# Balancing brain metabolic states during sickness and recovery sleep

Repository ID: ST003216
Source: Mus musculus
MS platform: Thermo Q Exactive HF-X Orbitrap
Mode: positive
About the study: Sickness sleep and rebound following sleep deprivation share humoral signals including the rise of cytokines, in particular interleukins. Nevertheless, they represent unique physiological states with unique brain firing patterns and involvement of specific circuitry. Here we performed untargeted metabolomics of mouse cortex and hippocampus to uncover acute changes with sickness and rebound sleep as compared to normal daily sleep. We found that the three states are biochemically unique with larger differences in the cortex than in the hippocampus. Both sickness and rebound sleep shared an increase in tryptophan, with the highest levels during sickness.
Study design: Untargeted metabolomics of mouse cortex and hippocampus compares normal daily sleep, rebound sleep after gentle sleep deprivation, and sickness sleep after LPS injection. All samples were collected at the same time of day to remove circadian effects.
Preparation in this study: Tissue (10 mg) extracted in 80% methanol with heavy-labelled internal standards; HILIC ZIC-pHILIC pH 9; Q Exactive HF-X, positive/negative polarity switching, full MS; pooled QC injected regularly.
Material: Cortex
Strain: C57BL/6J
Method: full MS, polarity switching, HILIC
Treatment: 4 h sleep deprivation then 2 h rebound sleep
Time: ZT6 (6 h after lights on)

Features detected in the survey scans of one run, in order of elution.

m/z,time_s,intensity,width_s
124.0969,2,1.5e6,7
239.1388,8,4.5e6,5
85.0759,14,2.5e6,6
103.0865,14,5.8e5,5
124.0969,15,1.4e6,6
217.1069,17,2.5e6,10
171.1127,22,5.0e6,7
132.1018,22,1.5e6,10
194.0845,23,4.8e6,7
118.0862,23,3.8e6,7
114.0662,23,2.8e6,8
190.1073,23,1.8e6,16
85.0760,23,1.6e6,5
103.0865,23,4.2e5,6
217.1069,24,2.5e6,7
124.0969,25,1.8e6,8
212.0902,26,3.2e5,27
98.0712,29,1.1e6,6
73.0760,29,7.5e5,5
85.0760,30,1.0e6,6
110.0712,30,4.8e5,5
122.0712,30,3.3e5,5
103.0865,30,2.6e5,3
137.0822,30,2.4e5,8
132.1018,34,1.5e6,17
114.0662,36,3.1e6,41
98.0712,36,1.6e6,5
112.0869,36,7.5e5,5
140.0818,36,7.5e5,5
137.0822,36,4.1e5,6
123.0665,36,3.7e5,5
152.0818,36,3.1e5,6
124.0969,37,1.5e6,6
212.0891,40,3.2e5,40
85.0760,42,3.0e6,5
83.0603,42,1.7e6,66
98.0712,42,1.1e6,5
112.0868,42,9.3e5,5
103.0865,42,8.3e5,5
110.0712,42,7.1e5,5
97.0760,42,5.1e5,5
122.0712,42,4.5e5,5
137.0821,42,2.8e5,6
239.1387,47,4.9e6,30
118.0862,47,4.0e6,30
190.1072,49,1.8e6,17
132.1018,49,1.4e6,7
194.0845,50,5.0e6,35
132.1018,54,1.4e6,9
85.0759,55,2.8e6,5
103.0865,55,7.2e5,10
110.0712,55,7.0e5,5
112.0868,55,6.8e5,5
84.0556,55,5.5e5,5
97.0760,55,3.8e5,5
217.1069,57,2.4e6,41
212.0891,63,2.8e5,21
85.0759,64,1.7e6,5
103.0865,64,5.5e5,7
76.0392,64,2.8e5,3
171.1127,66,5.3e6,41
118.0862,66,3.7e6,11
132.1018,66,1.4e6,8
85.0760,71,1.9e6,5
103.0865,71,6.6e5,8
239.1388,72,5.1e6,16
578.3599,72,2.7e5,5
98.0712,73,4.6e6,5
73.0760,73,2.8e6,5
112.0869,73,2.5e6,5
140.0818,73,2.2e6,5
101.0709,73,2.1e6,6
137.0822,73,1.4e6,6
97.0760,73,8.9e5,5
84.0556,73,8.4e5,5
110.0712,73,8.1e5,6
89.0709,73,7.2e5,5
113.0709,73,6.9e5,9
122.0712,73,6.6e5,5
102.0661,73,5.8e5,7
136.0869,73,5.7e5,3
167.0927,73,5.2e5,6
126.0661,73,4.7e5,5
95.0603,73,4.5e5,5
867.5162,73,4.1e5,9
209.1032,73,3.8e5,5
125.0821,73,3.4e5,9
202.1080,73,2.5e5,6
100.0392,73,2.5e5,5
475.2966,74,2.1e6,9
361.2732,74,1.6e6,9
492.3231,74,1.0e6,8
766.5580,74,4.5e5,7
860.5418,74,4.0e5,10
814.5583,74,3.8e5,10
419.2340,74,3.8e5,9
816.5743,74,3.0e5,7
884.5426,75,2.6e6,9
577.5183,75,2.0e6,9
337.2731,75,4.3e5,11
